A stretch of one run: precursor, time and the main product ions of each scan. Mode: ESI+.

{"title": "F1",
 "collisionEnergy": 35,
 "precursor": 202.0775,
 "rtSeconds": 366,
 "mz": [91.022, 132.968, 193.817, 202.077],
 "intensity": [3, 4, 4, 100]}

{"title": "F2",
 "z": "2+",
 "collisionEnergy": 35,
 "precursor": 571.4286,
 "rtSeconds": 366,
 "mz": [110.223, 116.997, 117.090, 133.085, 142.219, 145.400, 158.048, 173.459, 173.471, 177.112, 193.942, 217.283, 221.138, 228.440, 235.999, 279.786, 287.903, 369.162, 375.515, 495.077, 577.955, 808.548, 955.057, 1039.253],
 "intensity": [7, 9, 12, 43, 10, 10, 10, 100, 14, 24, 12, 12, 16, 14, 13, 12, 12, 12, 15, 13, 14, 14, 15, 14]}

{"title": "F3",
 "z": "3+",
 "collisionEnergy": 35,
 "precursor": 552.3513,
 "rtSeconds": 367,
 "mz": [144.485, 147.335, 147.343, 147.353, 147.362, 147.371, 150.314, 156.999, 161.500, 166.876, 173.457, 173.464, 177.112, 220.522, 304.072, 349.740, 535.454, 556.613, 660.639, 760.010, 1093.099, 1102.242, 1417.637],
 "intensity": [35, 40, 69, 74, 99, 50, 39, 39, 41, 37, 82, 65, 98, 44, 46, 50, 100, 47, 50, 49, 69, 62, 52]}

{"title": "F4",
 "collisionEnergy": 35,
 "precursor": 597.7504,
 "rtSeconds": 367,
 "mz": [89.059, 104.862, 133.086, 142.079, 177.112, 303.075, 453.392],
 "intensity": [100, 35, 47, 32, 34, 33, 37]}

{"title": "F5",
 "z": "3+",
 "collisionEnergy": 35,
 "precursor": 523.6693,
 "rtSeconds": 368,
 "mz": [133.086, 134.419, 135.034, 145.232, 165.341, 169.182, 173.453, 173.463, 177.112, 202.720, 215.682, 223.188, 257.705, 348.066, 350.613, 519.820, 759.320],
 "intensity": [87, 14, 12, 13, 16, 15, 25, 100, 35, 15, 16, 17, 16, 19, 16, 19, 19]}

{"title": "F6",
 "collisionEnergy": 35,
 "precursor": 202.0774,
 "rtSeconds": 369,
 "mz": [61.012, 62.992, 68.981, 102.091, 202.077],
 "intensity": [3, 3, 3, 3, 100]}

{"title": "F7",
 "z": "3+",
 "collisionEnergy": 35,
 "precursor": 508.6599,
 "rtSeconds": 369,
 "mz": [131.764, 133.085, 144.189, 147.331, 147.340, 147.349, 147.358, 147.369, 147.376, 148.859, 156.096, 165.761, 173.459, 177.111, 186.471, 199.169, 221.138, 243.987, 447.871, 491.431, 524.224, 915.662, 1018.954, 1181.871, 1350.217, 1441.344],
 "intensity": [17, 100, 19, 18, 32, 32, 48, 29, 24, 19, 28, 22, 51, 60, 24, 22, 60, 22, 27, 100, 30, 30, 30, 32, 32, 29]}

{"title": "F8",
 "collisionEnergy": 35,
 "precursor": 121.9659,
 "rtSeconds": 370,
 "mz": [70.039, 71.979, 93.057],
 "intensity": [46, 53, 100]}

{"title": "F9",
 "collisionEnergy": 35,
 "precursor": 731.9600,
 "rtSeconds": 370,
 "mz": [89.060, 133.087, 167.164, 185.802, 199.126, 199.226, 391.225],
 "intensity": [100, 79, 15, 14, 29, 15, 16]}

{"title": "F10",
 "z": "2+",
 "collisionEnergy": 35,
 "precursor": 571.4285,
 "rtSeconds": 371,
 "mz": [111.379, 114.410, 114.539, 133.085, 144.639, 155.174, 171.509, 173.461, 177.112, 193.925, 213.293, 244.789, 396.575, 404.689, 424.392, 694.259, 718.170],
 "intensity": [10, 12, 11, 91, 13, 14, 15, 100, 38, 17, 17, 17, 17, 20, 19, 17, 18]}

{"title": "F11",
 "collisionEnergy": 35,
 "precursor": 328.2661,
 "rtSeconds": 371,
 "mz": [75.026, 85.926, 93.036, 98.984, 117.073, 304.230, 310.280],
 "intensity": [75, 21, 100, 70, 56, 37, 24]}

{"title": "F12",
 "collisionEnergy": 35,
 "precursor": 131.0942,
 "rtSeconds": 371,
 "mz": [60.055, 70.065, 71.068, 72.052, 86.060, 113.090],
 "intensity": [6, 45, 100, 13, 5, 7]}

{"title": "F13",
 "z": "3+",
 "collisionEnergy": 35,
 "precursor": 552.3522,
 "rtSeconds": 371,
 "mz": [156.243, 165.657, 173.462, 177.112, 177.343, 221.138, 300.747, 373.442, 535.457, 1163.314, 1254.445],
 "intensity": [30, 30, 78, 69, 33, 65, 36, 39, 100, 40, 49]}

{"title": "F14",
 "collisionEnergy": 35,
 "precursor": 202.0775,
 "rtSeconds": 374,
 "mz": [53.965, 57.413, 71.174, 80.813, 89.716, 102.238, 173.455, 173.464, 176.179, 202.077],
 "intensity": [3, 3, 3, 3, 3, 4, 8, 17, 3, 100]}

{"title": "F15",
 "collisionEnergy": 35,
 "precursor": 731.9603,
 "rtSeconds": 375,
 "mz": [87.044, 89.060, 133.087, 177.113, 221.139, 516.353, 670.282],
 "intensity": [24, 100, 49, 37, 16, 14, 16]}

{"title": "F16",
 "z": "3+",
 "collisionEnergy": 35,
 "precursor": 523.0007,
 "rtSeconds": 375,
 "mz": [133.086, 150.420, 153.243, 162.808, 173.455, 173.466, 177.112, 203.225, 210.846, 221.138, 286.892, 362.994, 369.013, 430.396, 442.347, 499.329, 525.630, 625.307],
 "intensity": [100, 16, 16, 17, 79, 46, 39, 19, 20, 49, 18, 21, 22, 20, 20, 21, 22, 18]}

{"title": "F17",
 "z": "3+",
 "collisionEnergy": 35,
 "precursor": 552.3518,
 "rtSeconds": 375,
 "mz": [146.850, 151.400, 173.459, 177.112, 181.431, 221.138, 337.066, 535.457, 644.549, 780.811, 956.521, 1125.454, 1179.217],
 "intensity": [23, 26, 100, 82, 30, 33, 31, 69, 28, 30, 37, 32, 36]}

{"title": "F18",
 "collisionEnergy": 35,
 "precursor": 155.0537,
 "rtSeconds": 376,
 "mz": [73.076, 79.970, 98.065, 107.900],
 "intensity": [88, 93, 94, 100]}

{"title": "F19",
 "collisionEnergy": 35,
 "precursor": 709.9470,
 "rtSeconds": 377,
 "mz": [82.892, 87.044, 89.060, 133.082, 133.087, 136.919, 177.113, 496.272, 507.932, 563.064, 570.701, 580.712, 682.058],
 "intensity": [13, 35, 100, 14, 55, 13, 19, 16, 15, 13, 16, 14, 14]}

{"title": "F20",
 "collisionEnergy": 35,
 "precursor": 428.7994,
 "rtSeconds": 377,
 "mz": [103.039, 166.016, 253.300, 267.214, 276.185],
 "intensity": [100, 84, 98, 93, 92]}

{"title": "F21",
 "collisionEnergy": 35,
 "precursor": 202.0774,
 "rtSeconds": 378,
 "mz": [53.417, 60.137, 61.750, 61.793, 72.382, 102.091, 102.443, 165.544, 173.459, 202.077],
 "intensity": [4, 4, 3, 3, 3, 3, 4, 4, 44, 100]}

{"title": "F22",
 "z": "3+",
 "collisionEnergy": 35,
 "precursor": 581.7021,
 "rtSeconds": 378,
 "mz": [147.339, 147.347, 147.356, 147.364, 147.372, 147.380, 151.278, 164.101, 173.459, 177.112, 221.137, 686.275],
 "intensity": [48, 78, 82, 79, 69, 37, 38, 49, 100, 95, 60, 54]}

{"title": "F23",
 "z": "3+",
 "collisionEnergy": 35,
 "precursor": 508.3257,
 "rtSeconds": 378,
 "mz": [133.085, 140.045, 143.242, 144.990, 152.108, 158.569, 173.461, 177.112, 212.251, 221.138, 244.418, 249.856, 250.468, 261.938, 294.543, 304.135, 474.112, 491.429],
 "intensity": [56, 8, 7, 8, 8, 9, 100, 29, 11, 14, 10, 10, 10, 10, 11, 10, 11, 34]}

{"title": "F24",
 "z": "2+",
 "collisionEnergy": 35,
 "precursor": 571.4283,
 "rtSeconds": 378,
 "mz": [108.472, 117.090, 119.742, 120.847, 124.753, 133.086, 150.479, 158.977, 165.889, 173.457, 177.111, 228.287, 282.284, 363.594, 453.341, 453.511, 493.485, 627.087, 1001.396],
 "intensity": [13, 22, 13, 13, 14, 72, 15, 19, 20, 100, 41, 18, 18, 20, 27, 19, 23, 22, 29]}

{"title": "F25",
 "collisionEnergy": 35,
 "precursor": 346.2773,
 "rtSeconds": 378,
 "mz": [60.894, 75.026, 93.036, 111.956, 117.073, 158.020, 260.035, 270.774, 304.230],
 "intensity": [32, 63, 96, 28, 86, 28, 29, 28, 100]}

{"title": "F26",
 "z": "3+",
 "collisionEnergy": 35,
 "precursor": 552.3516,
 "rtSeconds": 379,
 "mz": [173.462, 175.897, 177.112, 177.975, 178.987, 199.125, 221.138, 227.985, 253.370, 272.529, 283.174, 306.298, 344.197, 351.481, 353.218, 382.501, 391.197, 399.102, 414.429, 535.456, 602.720],
 "intensity": [100, 9, 34, 7, 9, 19, 14, 11, 9, 10, 13, 10, 10, 10, 9, 9, 9, 10, 9, 16, 11]}

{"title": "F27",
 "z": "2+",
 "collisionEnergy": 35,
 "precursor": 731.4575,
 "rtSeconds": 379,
 "mz": [125.543, 133.086, 147.313, 147.339, 147.349, 147.358, 147.368, 147.377, 150.359, 173.462, 177.112, 199.125, 221.139, 236.124, 331.619, 387.264, 405.421, 416.078, 569.064, 1173.153, 1287.833],
 "intensity": [20, 100, 23, 36, 42, 57, 28, 32, 24, 42, 53, 33, 50, 30, 29, 29, 26, 28, 28, 32, 31]}

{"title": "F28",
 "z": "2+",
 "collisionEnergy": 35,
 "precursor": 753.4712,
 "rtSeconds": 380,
 "mz": [133.085, 173.458, 177.112, 221.476, 290.678, 291.646, 300.889, 364.007, 405.570, 439.691, 472.798, 1248.276],
 "intensity": [30, 100, 15, 8, 8, 8, 8, 8, 8, 8, 9, 9]}

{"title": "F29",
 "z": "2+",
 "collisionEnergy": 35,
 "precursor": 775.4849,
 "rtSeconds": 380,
 "mz": [133.085, 143.756, 145.061, 153.192, 168.485, 168.797, 168.943, 169.930, 173.459, 177.112, 181.352, 187.320, 217.135, 219.011, 228.003, 288.593, 610.097, 785.702, 1033.659, 1122.013, 1263.571, 1357.122, 1477.448],
 "intensity": [42, 8, 9, 9, 9, 10, 10, 8, 100, 20, 11, 10, 10, 11, 9, 11, 14, 13, 11, 14, 12, 11, 13]}

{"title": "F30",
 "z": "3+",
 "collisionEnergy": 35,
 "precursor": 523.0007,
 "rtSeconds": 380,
 "mz": [133.086, 134.089, 140.291, 146.885, 151.583, 156.930, 173.456, 173.466, 173.993, 177.112, 178.034, 194.812, 221.138, 230.373, 330.844, 354.490, 969.533],
 "intensity": [50, 10, 8, 10, 9, 10, 100, 28, 9, 41, 10, 12, 31, 10, 16, 12, 11]}

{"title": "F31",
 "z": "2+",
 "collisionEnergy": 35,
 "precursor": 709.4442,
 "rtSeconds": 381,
 "mz": [124.488, 133.085, 138.469, 149.634, 171.528, 173.454, 173.464, 177.112, 204.774, 211.692, 221.138, 329.916, 381.520, 410.876, 597.353, 659.058, 664.453, 743.891, 1040.291],
 "intensity": [8, 62, 9, 11, 10, 60, 100, 22, 13, 15, 18, 15, 13, 14, 15, 15, 20, 17, 15]}

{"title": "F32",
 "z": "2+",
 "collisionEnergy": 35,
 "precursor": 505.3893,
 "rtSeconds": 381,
 "mz": [99.704, 110.246, 133.086, 147.332, 147.339, 147.349, 147.358, 147.366, 147.375, 166.885, 173.458, 177.111, 194.528, 199.626, 205.969, 264.036, 377.697, 387.326, 482.233, 652.495, 814.340, 842.889],
 "intensity": [18, 19, 100, 25, 31, 41, 70, 57, 35, 31, 63, 81, 25, 30, 35, 40, 30, 34, 33, 39, 43, 45]}

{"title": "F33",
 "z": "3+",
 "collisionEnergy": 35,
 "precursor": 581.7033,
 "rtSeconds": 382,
 "mz": [149.406, 173.459, 177.112, 194.419, 199.124, 276.259, 281.522, 283.718, 314.309, 320.868, 337.129, 371.773, 481.512, 545.136, 559.476, 618.905, 939.971, 947.485, 1210.161, 1450.130],
 "intensity": [8, 100, 31, 9, 10, 10, 9, 9, 10, 10, 10, 10, 10, 11, 13, 12, 11, 11, 14, 11]}

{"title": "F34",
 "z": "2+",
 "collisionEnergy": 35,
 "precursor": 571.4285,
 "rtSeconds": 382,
 "mz": [133.085, 139.918, 141.488, 147.321, 147.338, 147.347, 147.357, 147.366, 147.377, 147.386, 152.363, 173.458, 182.862, 207.507, 217.032, 244.534, 245.681, 249.110, 273.957, 320.030, 373.448, 442.061, 498.480, 563.414, 590.090, 639.162, 692.032, 752.976],
 "intensity": [100, 17, 16, 17, 16, 29, 32, 18, 20, 20, 18, 35, 17, 19, 20, 17, 17, 22, 19, 18, 18, 19, 19, 21, 20, 24, 23, 22]}

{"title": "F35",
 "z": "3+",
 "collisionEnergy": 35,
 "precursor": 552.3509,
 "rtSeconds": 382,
 "mz": [138.227, 155.098, 173.454, 173.463, 177.112, 177.120, 182.409, 199.125, 204.960, 221.138, 243.150, 250.206, 283.175, 292.937, 332.469, 348.521, 443.452, 507.990, 535.455, 544.470, 736.504, 1552.909],
 "intensity": [10, 11, 28, 100, 63, 12, 13, 17, 14, 32, 22, 15, 14, 12, 17, 18, 14, 14, 52, 16, 17, 16]}

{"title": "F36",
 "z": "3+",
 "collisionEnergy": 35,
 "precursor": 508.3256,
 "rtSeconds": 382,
 "mz": [133.085, 142.917, 145.922, 164.002, 164.028, 164.432, 173.457, 173.466, 177.112, 178.508, 221.138, 234.661, 239.148, 239.624, 242.125, 269.114, 308.469, 316.597, 318.133, 412.983, 465.243, 491.430, 645.052, 668.327, 753.076, 1079.449, 1317.027, 1476.202],
 "intensity": [65, 9, 10, 11, 10, 9, 100, 20, 34, 11, 26, 12, 16, 12, 11, 12, 12, 11, 13, 12, 11, 32, 12, 12, 14, 14, 15, 17]}

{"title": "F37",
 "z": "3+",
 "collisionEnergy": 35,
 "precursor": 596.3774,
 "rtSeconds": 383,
 "mz": [148.386, 150.802, 154.021, 168.215, 173.455, 173.462, 174.561, 177.112, 185.114, 199.124, 211.518, 220.999, 221.138, 231.750, 255.457, 262.892, 344.347, 389.091, 402.275, 453.536, 501.240, 579.481, 587.084, 660.792, 769.061, 846.255, 1497.363],
 "intensity": [36, 31, 36, 33, 55, 80, 33, 100, 34, 48, 41, 34, 50, 39, 36, 35, 41, 46, 43, 41, 45, 82, 56, 51, 47, 43, 53]}

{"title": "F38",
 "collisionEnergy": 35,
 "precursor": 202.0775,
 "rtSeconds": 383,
 "mz": [56.085, 73.983, 102.091, 131.899, 132.966, 142.842, 146.018, 202.077],
 "intensity": [3, 3, 3, 3, 3, 3, 3, 100]}

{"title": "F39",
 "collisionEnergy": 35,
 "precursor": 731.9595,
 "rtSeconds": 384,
 "mz": [86.022, 87.044, 89.060, 123.860, 133.086, 138.184, 177.113, 493.001, 497.198, 650.350, 689.799],
 "intensity": [10, 32, 100, 10, 68, 12, 27, 11, 11, 13, 12]}

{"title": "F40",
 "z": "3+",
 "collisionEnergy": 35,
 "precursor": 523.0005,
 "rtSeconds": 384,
 "mz": [133.085, 133.289, 138.050, 160.330, 173.459, 177.111, 196.838, 199.125, 221.138, 387.806, 456.528, 612.594, 633.852, 825.498, 898.147, 1025.884, 1039.423, 1267.716],
 "intensity": [50, 6, 6, 7, 100, 31, 7, 8, 19, 8, 7, 9, 9, 7, 8, 8, 8, 8]}

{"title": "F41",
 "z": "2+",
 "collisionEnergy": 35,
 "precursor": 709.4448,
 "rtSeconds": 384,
 "mz": [125.952, 133.086, 139.829, 142.845, 148.975, 149.638, 151.889, 158.590, 161.509, 168.040, 173.458, 177.111, 190.099, 190.304, 197.721, 221.138, 283.174, 340.207, 419.764, 425.960, 496.153, 664.457, 1054.872],
 "intensity": [7, 47, 6, 6, 8, 8, 8, 8, 7, 8, 100, 28, 7, 7, 7, 10, 11, 9, 11, 9, 11, 18, 11]}

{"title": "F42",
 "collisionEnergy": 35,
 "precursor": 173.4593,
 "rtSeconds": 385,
 "mz": [104.926, 109.100, 154.129, 165.091],
 "intensity": [79, 78, 84, 100]}

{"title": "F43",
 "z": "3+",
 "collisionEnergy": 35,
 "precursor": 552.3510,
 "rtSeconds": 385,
 "mz": [141.706, 143.722, 173.459, 177.112, 188.844, 198.177, 221.138, 225.979, 243.150, 265.164, 283.174, 344.253, 535.456, 586.582, 731.472, 1223.460, 1231.572, 1572.211],
 "intensity": [9, 7, 100, 33, 9, 10, 23, 9, 16, 17, 18, 11, 30, 11, 11, 11, 13, 11]}

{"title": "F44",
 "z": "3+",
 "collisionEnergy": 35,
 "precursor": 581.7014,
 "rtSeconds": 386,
 "mz": [149.052, 173.455, 173.464, 177.111, 196.486, 206.414, 221.138, 271.942, 281.808, 494.339, 639.995, 986.106, 1027.853],
 "intensity": [29, 100, 73, 78, 34, 36, 35, 34, 34, 37, 34, 40, 40]}

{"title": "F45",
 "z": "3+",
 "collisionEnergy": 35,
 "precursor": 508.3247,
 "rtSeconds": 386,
 "mz": [133.086, 144.912, 171.361, 173.457, 177.111, 195.920, 219.848, 221.138, 224.938, 287.869, 336.966, 399.603, 491.429, 555.247],
 "intensity": [69, 10, 12, 100, 44, 14, 13, 22, 13, 15, 13, 13, 32, 15]}

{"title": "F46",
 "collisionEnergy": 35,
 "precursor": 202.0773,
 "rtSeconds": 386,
 "mz": [62.909, 66.011, 118.075, 202.077],
 "intensity": [4, 3, 3, 100]}

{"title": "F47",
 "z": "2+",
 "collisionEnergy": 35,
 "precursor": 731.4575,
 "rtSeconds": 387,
 "mz": [133.085, 144.933, 147.339, 147.348, 147.358, 147.368, 147.377, 147.386, 147.395, 147.526, 155.971, 161.242, 167.496, 173.461, 177.112, 180.885, 187.801, 201.348, 221.138, 229.652, 434.059, 521.607, 1175.024, 1230.239, 1444.670],
 "intensity": [100, 15, 27, 27, 57, 25, 30, 30, 20, 18, 17, 18, 17, 45, 50, 17, 17, 24, 26, 24, 25, 23, 25, 24, 24]}

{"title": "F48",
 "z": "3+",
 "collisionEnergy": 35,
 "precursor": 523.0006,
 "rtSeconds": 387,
 "mz": [133.086, 134.611, 140.937, 141.748, 161.200, 173.458, 174.425, 177.112, 217.577, 221.138, 227.045, 243.724, 265.439, 273.948, 496.713, 722.988, 780.564, 780.643],
 "intensity": [49, 9, 7, 6, 8, 100, 7, 15, 8, 15, 7, 10, 9, 10, 12, 9, 9, 16]}

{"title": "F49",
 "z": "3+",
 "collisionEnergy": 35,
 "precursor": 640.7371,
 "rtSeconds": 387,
 "mz": [173.443, 173.452, 173.463, 173.473, 173.482, 247.275, 334.497, 337.958, 357.832, 373.717, 449.115, 473.096, 474.632, 578.480, 623.508, 1088.620, 1174.556],
 "intensity": [13, 28, 100, 14, 16, 10, 14, 13, 13, 15, 14, 14, 13, 15, 27, 16, 16]}

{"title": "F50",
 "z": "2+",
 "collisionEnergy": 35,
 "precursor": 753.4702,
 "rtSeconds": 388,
 "mz": [133.085, 134.569, 135.263, 137.327, 150.055, 153.457, 166.659, 173.456, 173.465, 177.112, 183.108, 192.694, 221.138, 271.284, 294.813, 400.988, 449.003, 530.865, 641.723, 722.915, 899.556],
 "intensity": [46, 8, 10, 9, 10, 10, 12, 100, 53, 24, 11, 13, 14, 14, 13, 13, 15, 16, 14, 14, 17]}

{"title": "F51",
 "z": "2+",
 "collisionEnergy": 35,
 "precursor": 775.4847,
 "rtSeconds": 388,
 "mz": [131.070, 133.085, 133.840, 135.051, 144.451, 145.000, 158.774, 165.853, 173.455, 173.465, 177.112, 266.004, 280.243, 309.811, 344.546, 687.632, 775.487, 1036.233],
 "intensity": [12, 82, 12, 13, 12, 12, 13, 14, 100, 98, 31, 16, 16, 17, 17, 20, 23, 20]}

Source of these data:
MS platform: Obitrap ID-X Tribrid
Run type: pooled QC
Method: HILIC, positive ESI, metabolomics
Sample: material: Bone
Data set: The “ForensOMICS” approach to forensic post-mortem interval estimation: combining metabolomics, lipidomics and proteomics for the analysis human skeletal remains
